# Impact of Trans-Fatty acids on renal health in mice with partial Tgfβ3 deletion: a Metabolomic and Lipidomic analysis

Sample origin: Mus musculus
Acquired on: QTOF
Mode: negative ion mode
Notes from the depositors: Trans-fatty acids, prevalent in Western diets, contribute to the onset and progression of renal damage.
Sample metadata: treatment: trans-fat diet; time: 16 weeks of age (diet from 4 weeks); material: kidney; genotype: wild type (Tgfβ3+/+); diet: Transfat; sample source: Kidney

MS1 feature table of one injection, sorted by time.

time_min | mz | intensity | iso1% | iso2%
38.58 | 236.952 | 1.2e3 | - | -
38.58 | 181.977 | 8.7e2 | - | -
38.72 | 221.976 | 9.8e2 | - | -
38.73 | 155.989 | 1.3e3 | - | -
38.73 | 292.983 | 9.3e2 | - | -
38.75 | 154.991 | 2.4e3 | - | -
38.78 | 239.907 | 1.4e3 | - | -
38.82 | 236.969 | 8.9e2 | - | -
38.90 | 289.907 | 9.5e2 | - | -
38.93 | 182.915 | 1.0e3 | - | -
39.00 | 102.933 | 1.1e3 | - | -
39.02 | 218.887 | 8.7e2 | - | -
39.05 | 221.970 | 1.2e3 | - | -
39.08 | 236.950 | 1.4e3 | - | -
39.18 | 310.985 | 9.1e2 | - | -
39.22 | 235.925 | 2.0e3 | - | -
39.27 | 236.952 | 1.3e3 | - | -
39.28 | 151.890 | 1.1e3 | - | -
39.28 | 209.929 | 9.7e2 | - | -
39.30 | 221.969 | 9.4e2 | - | -
39.35 | 154.991 | 2.6e3 | - | -
39.43 | 365.921 | 9.8e2 | - | -
39.50 | 332.175 | 8.8e2 | - | -
39.58 | 329.960 | 9.9e2 | - | -
39.60 | 236.950 | 1.3e3 | - | -
39.72 | 155.987 | 9.1e2 | - | -
39.83 | 93.035 | 2.5e3 | - | -
39.83 | 289.907 | 9.0e2 | - | -
39.90 | 92.027 | 1.7e3 | - | -
39.90 | 151.039 | 1.4e3 | - | -
